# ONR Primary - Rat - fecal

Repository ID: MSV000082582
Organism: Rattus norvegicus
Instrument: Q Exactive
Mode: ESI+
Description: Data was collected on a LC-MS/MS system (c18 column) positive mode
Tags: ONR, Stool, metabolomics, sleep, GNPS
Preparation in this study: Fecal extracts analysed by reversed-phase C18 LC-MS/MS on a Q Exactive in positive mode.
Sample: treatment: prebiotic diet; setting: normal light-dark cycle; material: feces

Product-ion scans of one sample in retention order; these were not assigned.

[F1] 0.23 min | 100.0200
Major, above 15% of base peak: 58.9983	77.0086	82.0139 | Minor, below 15%: 56.0500	59.9990	83.0145	95.0190

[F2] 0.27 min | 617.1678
Major, above 15% of base peak: 293.0550	311.0634	617.1678 | Minor, below 15%: 53.9342	85.0289	98.9756	116.9863	143.0022	158.9966	173.0125	185.0125	191.0219	193.8459	194.9960	201.0072	203.0228	213.0079	215.0229	233.0337	239.0442	243.2950	245.0330	259.9964	291.0403	309.0498	454.1010	539.1736

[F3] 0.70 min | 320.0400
Major, above 15% of base peak: 203.0259	320.0361 | Minor, below 15%: 168.0573	175.0312	204.0294	205.0416	221.0383	284.9994

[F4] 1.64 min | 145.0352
Major, above 15% of base peak: 84.9599	102.9703	122.0193 | Minor, below 15%: 97.0081	120.9813	121.9662

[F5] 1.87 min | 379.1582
Major, above 15% of base peak: 139.0478	204.0758	289.1158	319.1259	379.1591 | Minor, below 15%: 52.9465	96.9736	167.0541	181.0688	301.1146	314.1798

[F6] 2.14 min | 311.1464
Major, above 15% of base peak: 211.0544	257.9111	311.1476 | Minor, below 15%: 79.9416	88.9830

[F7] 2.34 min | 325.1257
Major, above 15% of base peak: 131.0525	193.1089	325.1283 | Minor, below 15%: 58.9466	71.9473	84.0814	119.1386	194.1127	275.8070	293.0115

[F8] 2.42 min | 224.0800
Major, above 15% of base peak: 125.0153	179.0623	207.0574	224.0839 | Minor, below 15%: 67.0546	163.0311	180.0657	189.0466	206.0734	208.0607

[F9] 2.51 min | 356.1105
Major, above 15% of base peak: 356.1112 | Minor, below 15%: 70.0658	86.0968	187.1461	332.7956

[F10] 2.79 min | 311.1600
Major, above 15% of base peak: 225.1098	311.1557 | Minor, below 15%: 57.9067	112.0807	211.1440	251.1381	293.1360

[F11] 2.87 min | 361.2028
Major, above 15% of base peak: 361.2026 | Minor, below 15%: 51.9328	57.9824	60.0449	60.0562	89.9640	91.0541	97.0654	115.0570	116.0507	117.9670	120.0809	121.1017	125.0956	139.0577	273.1236	301.1153	333.1435

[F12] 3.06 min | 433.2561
Major, above 15% of base peak: 433.2591 | Minor, below 15%: 60.0523	86.0967	91.9200	391.2460	415.2458

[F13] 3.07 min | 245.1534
Major, above 15% of base peak: 86.0966	172.0885	185.0962 | Minor, below 15%: 132.1020	173.0934	199.1118	230.0943	245.1545

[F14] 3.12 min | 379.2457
Major, above 15% of base peak: 379.2484 | Minor, below 15%: 55.0299	72.0894	86.0966	96.8812	120.0811	177.2076	219.1481	322.9087	331.0717

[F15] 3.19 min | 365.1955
Major, above 15% of base peak: 365.1939 | Minor, below 15%: 52.0269	55.0548	67.0546	105.0706	147.1165	161.0599	172.1326	230.2793	236.0001	252.0562	291.1603	294.1938	304.1957	311.2015	329.1738	347.1848

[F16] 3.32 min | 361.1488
Major, above 15% of base peak: 139.0480	181.0700	186.0650	204.0633	271.1050	301.1157 | Minor, below 15%: 83.0218	148.0735	205.0667	283.1058

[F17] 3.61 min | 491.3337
Major, above 15% of base peak: 491.3356 | Minor, below 15%: 51.9389	60.9019	88.9210	91.9119	101.9685	148.0745	202.0841	363.9505

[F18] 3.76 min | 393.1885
Major, above 15% of base peak: 393.1863 | Minor, below 15%: 79.0614	149.0962	161.1327	181.9847	198.0966	300.8772	341.7783	375.1765

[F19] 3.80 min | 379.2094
Major, above 15% of base peak: 379.2101 | Minor, below 15%: 69.0340	95.0856	103.8679	215.1794	251.1799	331.3647	332.8802	361.1996	374.0845

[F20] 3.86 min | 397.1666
Major, above 15% of base peak: 254.1664	269.1901	272.1277	315.1953	397.1630 | Minor, below 15%: 95.0856	121.1007	147.0802	161.0967	175.1124	241.1960	251.1789	270.1934	297.1849	316.1986

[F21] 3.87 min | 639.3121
Major, above 15% of base peak: 212.0660	224.0659	345.1552	389.1448	470.2390	514.2283 | Minor, below 15%: 225.0694	346.1590	390.1480	515.2302	639.3107

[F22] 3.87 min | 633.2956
Major, above 15% of base peak: 383.1279	401.1387	508.2124	633.2983 | Minor, below 15%: 254.0718	339.1390	384.1300	402.1442	509.2182

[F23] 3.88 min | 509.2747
Major, above 15% of base peak: 144.0810	180.1020 | Minor, below 15%: 168.1022	181.1054	217.0974	293.1870	305.1855

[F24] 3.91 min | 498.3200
Major, above 15% of base peak: 108.0479	398.3051	434.3298	462.3056 | Minor, below 15%: 62.0496	84.9170	224.0408	337.2524	380.2960	409.2759	416.3161	427.2838	479.5529

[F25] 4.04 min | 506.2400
Major, above 15% of base peak: 483.2281 | Minor, below 15%: 107.0849	122.1081	171.0927	182.9879	389.8205	401.2001	465.2155	471.2776	475.9670	484.2339	488.3093

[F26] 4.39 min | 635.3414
Major, above 15% of base peak: 148.0734	202.0841	206.0789	331.1628 | Minor, below 15%: 204.0632	327.1681	332.1675

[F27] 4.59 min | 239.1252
Major, above 15% of base peak: 239.1248 | Minor, below 15%: 62.8929	67.0542	71.0497	81.0701	169.1011	182.1053	197.1327	221.1538	224.1193

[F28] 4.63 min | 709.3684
Major, above 15% of base peak: 377.1709 | Minor, below 15%: 97.0321	121.0199	377.2219	378.1750	504.0380

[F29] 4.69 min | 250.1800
Major, above 15% of base peak: 250.1779 | Minor, below 15%: 59.0498	69.0703	81.0704	91.0545	92.0575	95.0861	107.0855	109.1017	121.1015	209.1329

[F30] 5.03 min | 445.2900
Major, above 15% of base peak: 445.2932 | Minor, below 15%: 55.0547	75.0266	78.8903	81.0699	95.0859	107.0861	121.1009	133.1010	134.1151	135.1169	147.1167	161.1322	280.0862

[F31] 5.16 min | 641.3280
Major, above 15% of base peak: 212.0660	224.0661	315.1677	337.1499 | Minor, below 15%: 225.0695	338.1543	349.1501

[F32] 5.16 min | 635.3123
Major, above 15% of base peak: 224.0598	331.1356	349.1441	367.1545 | Minor, below 15%: 164.0473	242.0708	343.1407	350.1470	385.1433	456.2166	510.2290

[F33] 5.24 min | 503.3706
Major, above 15% of base peak: 435.2470	503.3682 | Minor, below 15%: 95.0852	133.1019	485.3214

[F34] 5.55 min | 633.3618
Major, above 15% of base peak: 148.0735	202.0839	216.0996	315.1682	327.1678	329.1834 | Minor, below 15%: 128.9903	140.0684	203.0878	361.0982

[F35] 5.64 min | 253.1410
Major, above 15% of base peak: 197.1334	253.1408 | Minor, below 15%: 98.9843	109.8802	155.0861	190.0225	196.1054	211.1484

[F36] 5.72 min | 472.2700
Major, above 15% of base peak: 80.9481	413.2384	431.2481	437.2636	449.2577 | Minor, below 15%: 109.1014	467.2697

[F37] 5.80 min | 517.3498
Major, above 15% of base peak: 517.3541 | Minor, below 15%: 56.9362	64.8943	187.1123	499.3384

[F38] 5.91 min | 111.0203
Major, above 15% of base peak: 87.0043	88.0045	97.0099 | Minor, below 15%: 77.9990	96.0095

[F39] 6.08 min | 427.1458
Major, above 15% of base peak: 149.0963	359.1596 | Minor, below 15%: 360.1637

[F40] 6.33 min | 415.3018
Major, above 15% of base peak: 115.0366	415.3033 | Minor, below 15%: 323.2563	397.3088
